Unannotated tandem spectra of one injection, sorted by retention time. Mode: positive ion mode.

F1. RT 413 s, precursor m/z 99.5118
{88.0029, 0.074}; {89.0027, 0.079}; {97.0088, 1.000}; {98.0060, 0.094}

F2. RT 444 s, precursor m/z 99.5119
{88.0052, 0.521}; {97.0082, 1.000}; {98.0076, 0.215}; {99.5132, 0.182}

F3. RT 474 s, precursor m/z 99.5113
{74.9365, 0.184}; {88.0031, 0.763}; {88.0324, 0.072}; {97.0088, 1.000}; {98.0090, 0.329}

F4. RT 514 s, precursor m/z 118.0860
{76.9287, 0.060}; {94.9425, 0.070}; {118.0843, 1.000}

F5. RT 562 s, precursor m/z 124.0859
{83.0598, 0.040}; {124.0858, 1.000}

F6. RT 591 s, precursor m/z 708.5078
{251.0446, 0.069}; {327.0772, 0.166}; {328.0825, 0.034}; {383.1389, 0.085}; {439.2014, 0.218}; {440.2089, 0.079}; {495.2628, 0.371}; {496.2672, 0.107};
{551.3248, 0.113}; {552.3315, 0.035}; {607.3889, 0.287}; {608.3896, 0.110}; {663.4507, 1.000}; {664.4547, 0.451}; {665.4597, 0.084}; {708.5075, 0.094}

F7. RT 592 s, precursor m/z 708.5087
{251.0451, 0.053}; {327.0762, 0.202}; {383.1388, 0.110}; {384.1396, 0.031}; {439.2005, 0.216}; {440.2022, 0.065}; {495.2634, 0.367}; {496.2671, 0.124};
{497.2716, 0.033}; {551.3307, 0.077}; {552.3289, 0.041}; {607.3871, 0.245}; {608.3905, 0.090}; {663.4504, 1.000}; {664.4539, 0.410}; {665.4550, 0.075};
{708.5079, 0.088}

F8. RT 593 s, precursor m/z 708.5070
{251.0471, 0.059}; {327.0768, 0.124}; {383.1397, 0.094}; {439.2026, 0.199}; {440.2046, 0.052}; {495.2650, 0.369}; {496.2666, 0.103}; {551.3245, 0.111};
{607.3906, 0.258}; {608.3940, 0.107}; {663.4514, 1.000}; {664.4549, 0.311}; {665.4557, 0.070}; {708.5115, 0.071}

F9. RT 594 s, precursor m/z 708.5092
{251.0467, 0.073}; {327.0780, 0.190}; {328.0826, 0.033}; {383.1371, 0.094}; {384.1467, 0.033}; {439.1995, 0.228}; {440.2060, 0.056}; {495.2645, 0.473};
{496.2693, 0.114}; {551.3270, 0.123}; {552.3273, 0.031}; {607.3891, 0.247}; {608.3911, 0.128}; {663.4507, 1.000}; {664.4533, 0.440}; {665.4556, 0.077};
{708.5093, 0.067}

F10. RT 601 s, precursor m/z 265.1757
{83.0531, 0.055}; {101.0717, 0.065}; {107.0590, 0.051}; {109.1001, 0.051}; {122.0623, 0.059}; {124.0852, 0.283}; {125.0814, 0.095}; {136.0728, 0.055};
{148.0888, 0.331}; {164.9483, 0.055}; {165.1108, 0.559}; {166.0991, 0.108}; {177.1185, 0.053}; {206.1379, 0.690}; {207.1245, 1.000}; {208.1219, 0.120};
{238.1002, 0.059}; {265.1746, 0.072}

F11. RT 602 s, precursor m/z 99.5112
{78.9962, 0.036}; {88.0032, 0.484}; {89.0008, 0.084}; {89.9999, 0.034}; {97.0083, 1.000}; {98.0077, 0.084}

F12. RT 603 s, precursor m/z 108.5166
{78.0304, 0.046}; {78.9975, 0.036}; {85.0066, 0.036}; {86.0041, 0.085}; {87.0039, 1.000}; {88.0017, 0.117}; {89.0014, 0.034}; {95.0097, 0.114};
{96.0078, 0.624}; {97.0093, 0.476}; {98.0146, 0.138}; {99.0139, 0.038}; {105.0148, 0.106}; {106.0047, 0.039}; {106.0138, 0.055}

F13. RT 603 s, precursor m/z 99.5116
{74.9374, 0.043}; {78.9978, 0.075}; {87.0041, 0.080}; {88.0030, 0.192}; {88.9991, 0.061}; {96.0090, 0.290}; {97.0085, 1.000}; {98.0081, 0.200}

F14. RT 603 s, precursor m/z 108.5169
{77.9971, 0.070}; {82.9968, 0.053}; {86.0075, 0.138}; {87.0027, 1.000}; {95.0096, 0.049}; {96.0093, 0.998}; {97.0103, 0.048}; {105.0144, 0.135};
{106.0143, 0.221}

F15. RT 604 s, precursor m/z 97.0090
{87.0046, 1.000}; {95.0126, 0.099}

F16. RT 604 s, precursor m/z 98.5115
{77.9982, 0.061}; {87.0038, 0.674}; {87.0398, 0.032}; {88.0058, 0.045}; {89.0004, 0.041}; {96.0088, 1.000}; {97.0077, 0.272}

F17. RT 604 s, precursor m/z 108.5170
{77.9982, 0.042}; {82.9950, 0.041}; {86.0058, 0.135}; {87.0028, 0.844}; {95.0105, 0.139}; {96.0080, 1.000}; {97.0268, 0.039}; {99.0167, 0.030};
{105.0134, 0.045}

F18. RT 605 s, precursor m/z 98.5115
{77.9972, 0.046}; {86.0061, 0.108}; {87.0037, 1.000}; {87.9982, 0.043}; {90.9458, 0.077}; {95.0080, 0.052}; {96.0082, 0.782}; {97.0096, 0.134}

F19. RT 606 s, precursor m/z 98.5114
{77.9963, 0.066}; {82.9964, 0.077}; {86.0060, 0.056}; {87.0036, 0.833}; {88.0042, 0.091}; {90.9453, 0.040}; {95.0122, 0.039}; {96.0084, 1.000};
{97.0075, 0.133}

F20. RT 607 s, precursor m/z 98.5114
{86.0026, 0.036}; {87.0035, 0.920}; {90.9458, 0.044}; {95.0104, 0.063}; {96.0083, 1.000}; {97.0102, 0.070}

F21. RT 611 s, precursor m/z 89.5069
{77.9990, 0.039}; {87.0035, 1.000}

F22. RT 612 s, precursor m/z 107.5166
{76.9989, 0.075}; {86.0051, 1.000}; {86.0959, 0.087}; {87.0011, 0.380}; {87.0595, 0.081}; {88.0076, 0.078}; {88.9339, 0.084}; {90.9475, 0.078};
{95.0109, 0.681}; {96.0079, 0.669}; {99.8539, 0.041}

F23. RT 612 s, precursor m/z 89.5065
{77.9969, 0.059}; {86.0065, 0.043}; {87.0038, 1.000}

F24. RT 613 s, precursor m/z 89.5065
{77.9980, 0.049}; {86.0059, 0.033}; {87.0032, 1.000}

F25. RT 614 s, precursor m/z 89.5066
{77.9982, 0.087}; {86.0064, 0.055}; {87.0033, 1.000}

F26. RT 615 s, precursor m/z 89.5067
{77.9986, 0.061}; {86.0064, 0.073}; {87.0033, 1.000}

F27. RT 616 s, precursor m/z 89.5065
{77.9979, 0.059}; {86.0057, 0.038}; {87.0033, 1.000}

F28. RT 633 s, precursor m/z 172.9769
{84.9636, 0.170}; {90.9463, 0.224}; {99.0047, 0.197}; {117.9843, 0.148}; {122.0207, 0.318}; {125.9668, 0.251}; {131.9286, 0.435}; {133.9048, 0.139};
{137.0204, 0.130}; {148.9756, 0.471}; {149.9372, 0.830}; {149.9843, 0.265}; {150.0154, 1.000}; {151.0180, 0.229}; {151.9362, 0.152}; {153.9635, 0.206};
{155.9808, 0.130}; {159.9643, 0.144}

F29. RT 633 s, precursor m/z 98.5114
{86.0031, 0.051}; {87.0033, 1.000}; {90.9477, 0.183}; {96.0079, 0.724}; {97.0065, 0.119}

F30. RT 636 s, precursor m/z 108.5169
{76.9960, 0.065}; {78.0025, 0.133}; {86.0079, 0.262}; {87.0032, 1.000}; {95.0076, 0.194}; {95.0241, 0.068}; {96.0089, 0.538}; {96.1195, 0.091};
{104.9413, 0.084}; {105.0145, 0.292}; {105.0507, 0.042}; {106.0145, 0.051}

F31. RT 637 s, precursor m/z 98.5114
{77.9968, 0.132}; {86.0014, 0.141}; {87.0032, 1.000}; {94.0566, 0.053}; {96.0078, 0.581}; {97.0093, 0.062}

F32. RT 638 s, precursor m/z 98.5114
{77.9999, 0.044}; {82.9925, 0.036}; {86.0039, 0.071}; {87.0030, 1.000}; {90.9481, 0.051}; {95.9557, 0.065}; {96.0090, 0.514}

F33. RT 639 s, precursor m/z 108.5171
{86.0050, 0.118}; {87.0032, 1.000}; {90.9467, 0.038}; {95.0130, 0.067}; {95.9174, 0.043}; {96.0077, 0.608}; {97.0848, 0.058}; {105.0141, 0.159};
{105.0927, 0.034}; {106.9313, 0.050}

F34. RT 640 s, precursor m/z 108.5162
{77.9933, 0.067}; {87.0034, 1.000}; {89.9234, 0.076}; {90.9463, 0.067}; {95.0099, 0.189}; {95.0305, 0.067}; {96.0085, 0.735}; {105.0113, 0.134}

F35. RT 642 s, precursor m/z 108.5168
{77.9985, 0.083}; {87.0037, 0.731}; {88.0036, 0.070}; {90.9454, 0.131}; {91.9280, 0.086}; {95.0120, 0.345}; {96.0088, 1.000}; {97.9510, 0.061};
{104.9999, 0.070}

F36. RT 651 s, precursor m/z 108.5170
{87.0027, 0.724}; {95.9891, 0.126}; {96.0083, 1.000}; {99.9511, 0.094}; {105.0121, 0.256}

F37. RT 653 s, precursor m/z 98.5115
{87.0045, 0.646}; {87.1835, 0.103}; {90.9394, 0.052}; {96.0096, 1.000}; {98.5099, 0.263}

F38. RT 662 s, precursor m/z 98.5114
{87.0026, 0.606}; {88.0277, 0.067}; {95.0101, 0.159}; {95.9863, 0.101}; {96.0080, 1.000}; {96.0707, 0.053}; {96.1114, 0.096}

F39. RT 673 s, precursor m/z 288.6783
{83.0578, 0.101}; {86.0960, 0.348}; {110.0706, 0.820}; {111.0746, 0.127}; {116.0683, 0.880}; {124.0652, 0.090}; {130.0629, 0.090}; {171.1156, 0.116};
{178.1323, 0.371}; {211.1390, 0.090}; {211.9331, 0.094}; {217.0641, 0.120}; {223.1576, 0.633}; {224.1562, 0.131}; {224.9967, 0.097}; {251.1145, 0.097};
{251.1495, 1.000}; {271.0511, 0.094}

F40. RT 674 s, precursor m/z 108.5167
{77.9972, 0.204}; {81.0287, 0.040}; {86.0063, 0.261}; {87.0029, 1.000}; {90.9480, 0.082}; {95.0118, 0.073}; {96.0090, 0.793}; {105.0163, 0.243}

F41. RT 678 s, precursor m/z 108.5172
{77.9976, 0.047}; {86.0079, 0.076}; {87.0033, 1.000}; {87.0988, 0.088}; {91.0615, 0.094}; {95.0086, 0.074}; {96.0082, 0.477}; {97.0030, 0.109};
{98.0104, 0.071}; {98.0894, 0.082}; {99.9472, 0.056}; {105.0149, 0.062}

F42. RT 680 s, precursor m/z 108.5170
{77.9991, 0.105}; {86.0061, 0.066}; {87.0033, 1.000}; {95.0112, 0.070}; {95.9869, 0.054}; {96.0090, 0.653}

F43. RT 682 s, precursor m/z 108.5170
{77.9973, 0.218}; {86.0042, 0.076}; {86.0211, 0.042}; {86.8981, 0.073}; {87.0035, 1.000}; {90.9489, 0.080}; {95.0090, 0.118}; {96.0084, 0.778};
{105.0150, 0.228}; {106.0123, 0.131}

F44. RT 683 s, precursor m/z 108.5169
{77.9974, 0.056}; {87.0031, 0.504}; {94.0116, 0.055}; {95.0148, 0.033}; {96.0085, 1.000}; {105.0139, 0.088}; {106.0113, 0.036}

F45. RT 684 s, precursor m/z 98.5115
{77.9979, 0.103}; {83.0438, 0.092}; {86.9787, 0.084}; {87.0036, 0.523}; {96.0081, 1.000}

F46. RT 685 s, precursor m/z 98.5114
{78.0010, 0.136}; {87.0024, 0.854}; {95.0083, 0.118}; {95.0978, 0.050}; {95.1260, 0.105}; {96.0090, 1.000}

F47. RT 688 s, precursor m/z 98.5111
{86.0078, 0.140}; {87.0039, 1.000}; {96.0081, 0.520}

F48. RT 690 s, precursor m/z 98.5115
{87.0039, 1.000}; {96.0095, 0.379}; {97.0096, 0.302}

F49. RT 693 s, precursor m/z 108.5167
{77.9981, 0.143}; {86.0046, 0.082}; {87.0035, 0.896}; {96.0092, 1.000}; {97.0080, 0.060}; {105.0145, 0.500}

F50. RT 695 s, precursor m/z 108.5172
{77.9997, 0.133}; {86.9538, 0.073}; {87.0041, 1.000}; {95.0102, 0.098}; {96.0093, 0.863}; {97.0033, 0.089}; {98.0525, 0.076}; {99.9409, 0.038};
{101.9167, 0.054}; {105.0143, 0.428}; {106.0135, 0.114}

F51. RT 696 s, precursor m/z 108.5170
{87.0030, 0.894}; {90.9041, 0.071}; {95.0104, 0.068}; {96.0092, 1.000}; {97.0066, 0.098}; {98.0147, 0.056}; {105.0154, 0.148}

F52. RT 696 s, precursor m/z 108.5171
{77.9971, 0.070}; {86.0057, 0.335}; {87.0021, 0.437}; {96.0087, 1.000}; {98.0108, 0.169}; {99.0152, 0.079}; {105.0142, 0.070}

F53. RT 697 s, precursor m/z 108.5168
{77.9987, 0.164}; {87.0032, 0.511}; {87.0497, 0.084}; {90.9854, 0.042}; {94.0096, 0.119}; {95.0093, 0.084}; {96.0078, 1.000}; {96.9991, 0.087}

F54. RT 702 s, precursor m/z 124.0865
{80.0550, 0.073}; {83.0636, 0.093}; {99.9405, 0.089}; {112.0345, 0.081}; {113.9652, 0.077}; {115.9647, 0.125}; {116.9696, 0.077}; {124.0849, 1.000}

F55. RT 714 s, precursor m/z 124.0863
{116.9697, 0.071}; {124.0857, 1.000}

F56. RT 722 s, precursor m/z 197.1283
{86.0591, 0.071}; {111.9246, 0.075}; {119.9487, 0.085}; {133.9318, 0.061}; {136.9517, 0.075}; {140.9572, 0.088}; {141.1315, 0.061}; {149.9522, 0.108};
{154.0739, 0.146}; {154.9599, 0.071}; {156.1688, 0.092}; {169.1314, 0.119}; {179.1118, 0.068}; {190.2081, 0.064}; {197.1304, 1.000}

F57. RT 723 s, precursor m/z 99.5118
{84.9445, 0.036}; {88.0043, 0.561}; {88.9985, 0.089}; {89.9517, 0.056}; {95.0127, 0.099}; {97.0093, 1.000}; {98.0078, 0.071}

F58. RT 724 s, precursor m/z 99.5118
{88.0028, 0.537}; {92.9550, 0.126}; {96.0076, 0.109}; {97.0081, 1.000}

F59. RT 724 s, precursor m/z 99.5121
{79.9973, 0.064}; {87.0046, 0.114}; {88.0045, 0.422}; {96.9009, 0.059}; {96.9700, 0.046}; {97.0085, 1.000}; {98.0065, 0.259}

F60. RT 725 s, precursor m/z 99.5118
{74.9362, 0.038}; {78.9992, 0.056}; {88.0050, 0.267}; {89.0016, 0.127}; {89.9475, 0.041}; {92.9494, 0.045}; {97.0092, 1.000}; {98.0077, 0.215}

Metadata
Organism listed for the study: Escherichia coli
Acquired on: maXis 4G
Medium: tryptic soy broth
Extract: solid-phase extraction, methanol eluate
Material: culture supernatant
Study: AMG Bloom Attack
Keywords: bacteria, cultures, bloom
